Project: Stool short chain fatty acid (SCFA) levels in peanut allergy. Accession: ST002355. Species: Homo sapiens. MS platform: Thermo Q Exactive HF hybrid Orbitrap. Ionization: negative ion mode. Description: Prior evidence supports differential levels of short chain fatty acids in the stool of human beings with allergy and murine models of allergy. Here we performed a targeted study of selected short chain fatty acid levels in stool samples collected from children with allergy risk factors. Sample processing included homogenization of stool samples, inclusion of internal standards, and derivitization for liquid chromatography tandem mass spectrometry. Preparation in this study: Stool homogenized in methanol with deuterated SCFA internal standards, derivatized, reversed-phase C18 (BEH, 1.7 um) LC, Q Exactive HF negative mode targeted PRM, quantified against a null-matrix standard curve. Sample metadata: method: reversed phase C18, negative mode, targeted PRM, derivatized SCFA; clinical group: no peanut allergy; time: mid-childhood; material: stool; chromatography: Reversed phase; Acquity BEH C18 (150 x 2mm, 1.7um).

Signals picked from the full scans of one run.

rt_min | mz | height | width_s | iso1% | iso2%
9.33 | 349.1271 | 6.2e4 | 8 | - | -
9.33 | 245.0681 | 6.0e4 | 26 | - | -
9.33 | 251.0900 | 6.0e4 | 3 | - | -
9.33 | 268.1055 | 6.0e4 | 10 | - | -
9.33 | 156.0770 | 5.9e4 | 11 | - | -
9.33 | 154.0249 | 5.7e4 | 54 | - | -
9.33 | 218.0568 | 5.5e4 | 2 | - | -
9.33 | 268.1205 | 5.1e4 | 5 | - | -
9.33 | 172.0720 | 5.1e4 | 3 | - | -
9.33 | 182.0928 | 5.1e4 | 46 | - | -
9.33 | 357.1431 | 4.9e4 | 5 | - | -
9.33 | 326.1010 | 4.9e4 | 5 | - | -
9.33 | 319.1062 | 4.9e4 | 4 | - | -
9.33 | 229.0920 | 4.9e4 | 6 | - | -
9.33 | 198.0668 | 4.9e4 | 6 | - | -
9.35 | 302.0753 | 5.8e4 | 5 | - | -
9.35 | 164.9467 | 5.1e4 | 1 | - | -
9.36 | 362.1486 | 5.2e4 | 12 | - | -
9.38 | 308.1564 | 7.6e4 | 5 | - | -
9.38 | 185.0576 | 6.8e4 | 12 | - | -
9.39 | 491.3288 | 1.5e5 | 4 | - | -
9.39 | 150.0299 | 6.6e4 | 13 | - | -
9.39 | 190.0384 | 5.9e4 | 59 | - | -
9.39 | 334.1271 | 5.8e4 | 2 | - | -
9.39 | 251.0896 | 5.6e4 | 4 | - | -
9.39 | 159.9785 | 5.1e4 | 6 | - | -
9.40 | 229.1654 | 4.2e5 | 5 | - | -
9.40 | 242.1762 | 1.9e5 | 6 | - | -
9.40 | 329.1931 | 9.9e4 | 5 | - | -
9.40 | 295.1313 | 7.3e4 | 15 | - | -
9.40 | 184.0277 | 6.5e4 | 59 | - | -
9.40 | 329.1369 | 6.1e4 | 14 | - | -
9.40 | 159.0402 | 5.9e4 | 44 | - | -
9.40 | 238.1098 | 5.9e4 | 7 | - | -
9.40 | 378.1436 | 5.7e4 | 20 | - | -
9.40 | 213.0627 | 5.6e4 | 5 | - | -
9.40 | 323.1014 | 5.0e4 | 5 | - | -
9.40 | 245.1603 | 4.0e7 | 5 | 11 | 1
9.40 | 244.1543 | 5.2e6 | 5 | - | -
9.40 | 281.1373 | 1.0e6 | 5 | 11 | 29
9.40 | 243.1481 | 5.9e5 | 5 | - | -
9.40 | 246.1576 | 3.9e5 | 5 | - | -
9.40 | 280.1312 | 1.7e5 | 7 | - | -
9.40 | 313.1482 | 1.6e5 | 4 | - | -
9.40 | 231.1811 | 1.1e5 | 5 | - | -
9.40 | 291.1662 | 1.1e5 | 5 | - | -
9.40 | 202.0386 | 6.0e4 | 95 | - | -
9.40 | 228.1592 | 5.2e4 | 3 | - | -
9.41 | 242.1417 | 8.6e4 | 4 | - | -
9.41 | 282.0998 | 6.0e4 | 23 | - | -
9.41 | 261.0741 | 5.5e4 | 35 | - | -
9.45 | 205.9659 | 5.0e4 | 6 | - | -
9.45 | 236.1039 | 2.9e5 | 6 | - | -
9.46 | 187.0731 | 1.3e5 | 5 | - | -
9.46 | 252.0739 | 7.8e4 | 41 | - | -
9.46 | 296.1002 | 6.7e4 | 6 | - | -
9.46 | 266.1049 | 6.7e4 | 16 | - | -
9.46 | 254.0685 | 6.7e4 | 36 | - | -
9.46 | 200.0824 | 5.8e4 | 12 | - | -
9.46 | 299.1010 | 5.7e4 | 8 | - | -
9.46 | 447.1275 | 5.2e4 | 4 | - | -
9.47 | 317.1005 | 9.4e4 | 18 | - | -
9.47 | 249.0630 | 7.3e4 | 2 | - | -
9.47 | 263.0787 | 7.0e4 | 23 | - | -
9.47 | 352.1277 | 6.9e4 | 5 | - | -
9.47 | 281.0898 | 6.8e4 | 20 | - | -
9.47 | 324.1326 | 6.7e4 | 13 | - | -
9.47 | 255.1101 | 6.6e4 | 4 | - | -
9.47 | 185.0576 | 6.5e4 | 7 | - | -
9.47 | 202.0812 | 6.4e4 | 8 | - | -
9.47 | 334.1271 | 6.3e4 | 6 | - | -
9.47 | 332.1115 | 6.3e4 | 4 | - | -
9.47 | 311.1012 | 6.1e4 | 35 | - | -
9.47 | 263.1151 | 6.0e4 | 14 | - | -
9.47 | 259.1313 | 5.7e4 | 33 | - | -
9.47 | 199.0820 | 5.7e4 | 15 | - | -
9.47 | 161.0653 | 5.6e4 | 4 | - | -
9.48 | 229.1204 | 5.4e4 | 7 | - | -
9.48 | 187.0733 | 2.0e5 | 3 | - | -
9.48 | 198.0415 | 8.5e4 | 15 | - | -
9.48 | 260.0901 | 8.3e4 | 20 | - | -
9.48 | 344.1477 | 7.0e4 | 22 | - | -
9.48 | 349.1533 | 6.7e4 | 6 | - | -
9.48 | 177.0663 | 6.6e4 | 9 | - | -
9.48 | 381.1433 | 6.1e4 | 15 | - | -
9.48 | 308.1004 | 5.9e4 | 12 | - | -
9.49 | 358.1272 | 7.1e4 | 15 | - | -
9.49 | 279.1212 | 5.5e4 | 8 | - | -
9.50 | 337.1534 | 7.2e4 | 26 | - | -
9.50 | 269.0896 | 6.8e4 | 42 | - | -
9.50 | 367.1275 | 6.5e4 | 48 | - | -
9.50 | 168.0559 | 5.7e4 | 6 | - | -
9.50 | 362.1486 | 5.5e4 | 8 | - | -
9.50 | 334.1170 | 5.5e4 | 9 | - | -
9.52 | 349.1171 | 6.7e4 | 3 | - | -
9.52 | 172.0720 | 5.7e4 | 5 | - | -
9.52 | 185.0663 | 5.7e4 | 11 | - | -
9.52 | 364.1280 | 5.2e4 | 5 | - | -
9.53 | 264.0740 | 6.9e4 | 27 | - | -
9.55 | 331.0799 | 8.5e4 | 5 | - | -
